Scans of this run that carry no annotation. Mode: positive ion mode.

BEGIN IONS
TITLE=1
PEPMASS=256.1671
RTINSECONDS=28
127.0858 15
133.0849 15
196.9122 10
239.1378 15
239.1443 55
239.1487 100
239.1575 30
239.1815 10
256.1647 55
END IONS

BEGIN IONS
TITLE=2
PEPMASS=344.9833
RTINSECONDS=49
262.8934 13
262.9713 40
262.9759 46
262.9804 60
328.0674 13
344.9834 100
END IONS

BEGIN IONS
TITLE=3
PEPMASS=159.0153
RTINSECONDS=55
54.9884 11
54.9946 7
97.9859 7
98.9744 93
98.9772 100
98.9828 42
99.9848 7
159.0170 11
END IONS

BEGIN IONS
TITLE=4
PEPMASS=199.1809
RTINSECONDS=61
98.9688 8
98.9744 17
113.9834 8
157.0951 8
157.9711 21
158.0084 38
158.0120 100
158.0191 38
199.1793 71
199.1833 50
END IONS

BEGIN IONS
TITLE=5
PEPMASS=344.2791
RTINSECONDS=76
174.9872 20
285.2123 20
327.0143 20
327.0705 46
327.0807 46
327.1906 27
327.1958 73
327.2111 40
344.2835 100
END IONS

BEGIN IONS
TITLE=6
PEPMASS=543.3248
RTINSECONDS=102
184.0676 13
184.0772 8
481.8391 4
543.3216 58
543.3282 100
END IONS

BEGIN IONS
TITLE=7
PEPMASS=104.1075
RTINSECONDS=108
59.0743 5
59.0798 5
59.9923 5
60.0842 5
60.0864 5
60.0897 5
62.0483 5
62.0539 5
62.0584 5
62.0773 5
86.0609 5
86.0976 5
104.1037 16
104.1052 37
104.1066 100
104.1080 31
104.1095 31
104.1109 31
END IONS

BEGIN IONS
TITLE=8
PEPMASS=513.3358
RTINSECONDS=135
128.9531 4
214.1234 4
328.2054 9
465.0503 4
469.8677 4
472.1030 4
478.3864 4
478.4668 4
483.0269 4
491.6541 4
495.3264 4
496.3929 9
513.3291 72
513.3387 100
END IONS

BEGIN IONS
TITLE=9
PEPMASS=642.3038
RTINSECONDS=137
302.1522 7
343.1883 7
474.7997 7
479.1846 7
579.9545 7
580.8531 7
581.3810 7
582.1376 7
582.2603 7
642.3018 100
END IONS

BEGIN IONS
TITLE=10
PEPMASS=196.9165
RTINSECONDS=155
152.9225 18
155.0826 37
165.1287 18
196.9164 100
END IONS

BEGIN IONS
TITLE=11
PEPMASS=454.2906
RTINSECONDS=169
154.8999 4
313.2625 33
313.2675 85
313.2750 100
313.2800 59
436.2752 7
454.2852 63
454.2942 75
END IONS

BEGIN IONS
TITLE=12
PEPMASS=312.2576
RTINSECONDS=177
125.0969 24
129.0884 24
245.2225 38
245.2292 50
263.2307 38
263.2376 100
295.2518 50
295.2615 74
END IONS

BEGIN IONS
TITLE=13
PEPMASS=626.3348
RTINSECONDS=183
463.2197 9
544.3146 9
544.3311 33
544.3409 19
566.3014 14
626.3302 76
626.3408 100
END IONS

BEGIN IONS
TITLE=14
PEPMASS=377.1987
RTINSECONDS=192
295.1812 14
295.1884 24
295.1933 27
336.2122 20
336.2225 20
377.1964 100
END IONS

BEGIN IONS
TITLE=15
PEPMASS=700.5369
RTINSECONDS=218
177.1090 6
310.2786 6
700.5316 77
700.5391 100
END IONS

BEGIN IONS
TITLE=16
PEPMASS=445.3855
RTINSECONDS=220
59.0591 61
59.0635 80
60.0656 39
429.0776 61
429.0923 61
445.3791 100
END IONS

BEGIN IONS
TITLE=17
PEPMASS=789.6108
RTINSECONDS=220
177.1109 6
665.6855 6
684.0446 6
686.2414 6
687.8005 6
727.7495 12
789.6066 100
789.6185 100
END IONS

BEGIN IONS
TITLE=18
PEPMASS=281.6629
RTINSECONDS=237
65.0022 50
240.0898 100
247.2397 100
END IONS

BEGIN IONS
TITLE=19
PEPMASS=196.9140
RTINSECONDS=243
105.0329 9
113.0322 18
152.9229 18
155.0742 18
155.0865 37
155.1112 18
196.9148 100
END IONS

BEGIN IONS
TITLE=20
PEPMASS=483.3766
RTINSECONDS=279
340.2130 22
459.2791 14
474.8452 14
474.8545 43
474.8668 78
475.3472 14
483.3777 100
END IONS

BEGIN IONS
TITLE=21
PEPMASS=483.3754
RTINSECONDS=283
59.0646 4
340.2032 8
466.3469 12
466.3866 8
474.8461 12
474.8585 20
474.8646 16
474.8738 24
475.3604 8
483.3724 100
483.3786 68
END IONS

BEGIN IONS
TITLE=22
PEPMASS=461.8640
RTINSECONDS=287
341.0083 29
429.0801 29
429.0859 29
445.1013 43
445.1133 100
445.1192 100
445.1252 100
445.1341 71
453.3454 29
461.8594 50
461.8655 50
END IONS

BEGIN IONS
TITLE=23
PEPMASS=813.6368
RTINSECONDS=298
558.0092 5
751.7867 11
751.9184 5
752.9493 5
813.6326 100
813.6487 67
END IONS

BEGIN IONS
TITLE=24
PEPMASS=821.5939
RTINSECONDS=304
566.0101 5
790.3608 11
821.5901 78
821.6023 100
END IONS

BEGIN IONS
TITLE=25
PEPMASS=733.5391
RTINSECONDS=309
260.9409 4
673.8038 4
673.8772 4
681.0851 4
681.5167 4
681.8413 4
689.4254 4
689.7742 4
733.5288 100
733.5403 61
END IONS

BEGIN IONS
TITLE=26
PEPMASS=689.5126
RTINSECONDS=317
167.1084 4
689.5060 100
689.5135 73
689.5209 50
END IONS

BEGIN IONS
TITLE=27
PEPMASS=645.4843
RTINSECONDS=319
309.1973 5
420.2589 5
548.9149 5
645.4752 100
645.4932 75
END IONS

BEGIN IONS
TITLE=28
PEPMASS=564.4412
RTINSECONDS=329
104.1210 4
564.4351 73
564.4418 100
END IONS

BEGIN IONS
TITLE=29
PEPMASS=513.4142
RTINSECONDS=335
85.1015 6
453.1926 11
504.8657 18
505.3484 11
513.4128 100
END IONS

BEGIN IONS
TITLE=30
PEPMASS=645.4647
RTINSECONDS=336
59.0656 6
636.9377 11
645.4633 82
645.4705 100
END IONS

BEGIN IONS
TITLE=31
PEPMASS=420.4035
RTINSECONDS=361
88.1193 11
151.0921 11
276.1654 11
403.3350 11
403.3634 28
403.3776 100
403.3889 22
420.4037 39
END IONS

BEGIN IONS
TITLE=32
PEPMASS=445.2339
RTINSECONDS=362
59.0636 17
59.0712 7
341.0194 7
429.0809 10
429.0984 10
445.2333 100
END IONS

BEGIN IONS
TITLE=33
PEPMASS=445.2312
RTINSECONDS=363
59.0601 15
59.0656 19
341.0189 15
429.0921 12
445.2298 100
445.2357 53
END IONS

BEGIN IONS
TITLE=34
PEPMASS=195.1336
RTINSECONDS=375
73.0295 24
89.0580 100
133.0819 76
153.0781 49
163.0438 76
177.1109 49
END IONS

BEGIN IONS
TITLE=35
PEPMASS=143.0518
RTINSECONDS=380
59.0633 33
59.0688 33
82.9965 33
84.0786 67
84.0825 84
84.0851 84
101.0101 51
101.1039 100
101.1081 67
102.0908 51
END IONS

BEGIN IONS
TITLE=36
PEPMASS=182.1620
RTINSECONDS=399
123.0869 23
141.0007 32
163.9637 23
166.9825 23
182.1654 100
END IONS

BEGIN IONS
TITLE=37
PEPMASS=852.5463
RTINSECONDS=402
166.0652 4
852.5463 100
END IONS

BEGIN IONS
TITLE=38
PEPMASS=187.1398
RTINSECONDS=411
60.0854 28
88.0197 72
104.9864 28
104.9937 28
127.9525 28
145.0983 100
169.9623 28
END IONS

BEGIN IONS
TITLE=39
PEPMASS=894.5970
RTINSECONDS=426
184.0696 2
894.5875 58
894.5959 100
894.6086 68
END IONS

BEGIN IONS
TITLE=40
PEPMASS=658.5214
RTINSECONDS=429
497.3762 40
497.3825 35
497.3888 30
497.4046 20
641.4823 10
656.4805 10
658.5166 75
658.5275 100
END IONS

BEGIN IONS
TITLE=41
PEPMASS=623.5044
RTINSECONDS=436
133.0856 4
623.5040 100
END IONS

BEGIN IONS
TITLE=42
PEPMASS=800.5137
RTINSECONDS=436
259.1460 3
523.4639 3
712.8376 3
800.5125 72
800.5204 100
END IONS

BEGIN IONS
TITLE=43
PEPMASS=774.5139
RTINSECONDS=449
774.3082 9
774.4733 14
774.4812 46
774.4891 59
774.4969 100
774.5048 73
774.5126 51
774.5205 51
774.5284 46
774.5363 51
774.5519 50
774.5638 18
774.5795 14
774.5991 23
774.6306 14
774.7722 4
774.8351 4
774.9413 4
END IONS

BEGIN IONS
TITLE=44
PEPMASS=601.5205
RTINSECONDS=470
592.9182 9
593.4379 9
601.5123 100
601.5192 87
END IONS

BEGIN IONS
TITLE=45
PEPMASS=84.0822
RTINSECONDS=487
84.0013 4
84.0440 9
84.0608 9
84.0816 72
84.0842 100
84.0881 18
END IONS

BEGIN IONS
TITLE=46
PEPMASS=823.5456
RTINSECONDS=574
125.0039 6
823.5367 99
823.5489 100
END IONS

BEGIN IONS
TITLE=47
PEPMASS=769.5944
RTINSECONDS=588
753.5842 27
753.5919 40
753.6036 60
753.6191 100
753.6268 27
769.5860 60
769.5978 46
769.6056 54
END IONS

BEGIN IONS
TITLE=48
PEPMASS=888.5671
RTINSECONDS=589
601.5052 5
888.5618 84
888.5703 100
888.5787 68
END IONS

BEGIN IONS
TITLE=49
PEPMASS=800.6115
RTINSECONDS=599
742.5592 19
742.5746 16
742.5900 19
800.6021 84
800.6101 100
800.6221 52
END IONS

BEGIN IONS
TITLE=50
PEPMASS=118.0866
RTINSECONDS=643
58.0667 12
59.0745 12
59.0821 12
72.0825 12
76.0793 19
86.0951 31
101.1241 12
118.0835 94
118.0866 100
118.0896 93
END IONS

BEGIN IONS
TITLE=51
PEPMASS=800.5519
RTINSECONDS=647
59.0669 7
184.0810 14
782.5665 14
783.6024 14
800.5416 84
800.5536 100
END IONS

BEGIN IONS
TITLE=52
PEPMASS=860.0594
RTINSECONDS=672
809.6088 34
810.5861 34
860.0650 100
END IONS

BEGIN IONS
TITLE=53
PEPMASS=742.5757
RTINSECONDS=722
178.1166 4
339.2966 4
424.3989 4
537.5137 4
550.9219 4
583.7643 4
584.5190 4
610.9149 4
639.2041 4
640.8197 4
659.6802 4
683.1022 4
683.4789 4
742.5744 100
742.5821 54
END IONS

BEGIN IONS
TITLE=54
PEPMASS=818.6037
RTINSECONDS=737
178.1201 3
778.5594 7
816.0544 7
818.5951 95
818.6072 100
END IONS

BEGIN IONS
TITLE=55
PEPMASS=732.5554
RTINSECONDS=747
178.1260 10
184.0714 20
732.5449 60
732.5564 100
732.5641 71
END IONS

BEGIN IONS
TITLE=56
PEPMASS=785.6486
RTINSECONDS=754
184.0655 4
785.6373 100
785.6452 51
END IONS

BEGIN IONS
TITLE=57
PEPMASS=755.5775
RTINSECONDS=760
337.2746 6
338.2769 12
418.3197 12
614.5554 12
755.5668 87
755.5823 100
END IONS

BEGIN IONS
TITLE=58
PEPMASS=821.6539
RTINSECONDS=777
763.5663 17
763.5780 23
763.5858 46
763.5975 70
763.6053 50
763.6132 50
763.6210 36
763.6327 23
811.6465 13
821.6517 77
821.6639 100
END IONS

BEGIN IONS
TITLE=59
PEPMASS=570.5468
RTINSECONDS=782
133.0868 5
553.4211 16
570.5394 79
570.5496 100
END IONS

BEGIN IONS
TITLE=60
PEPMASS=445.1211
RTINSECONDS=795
59.0623 100
147.0633 49
341.0307 49
428.3707 76
429.0728 49
END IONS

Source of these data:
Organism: Homo sapiens
Preparation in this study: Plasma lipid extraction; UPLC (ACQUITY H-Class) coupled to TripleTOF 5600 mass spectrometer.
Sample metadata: material: plasma
Dataset: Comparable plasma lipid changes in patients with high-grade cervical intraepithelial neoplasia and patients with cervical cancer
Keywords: Cervical cancer, Lipid metabolism
MassIVE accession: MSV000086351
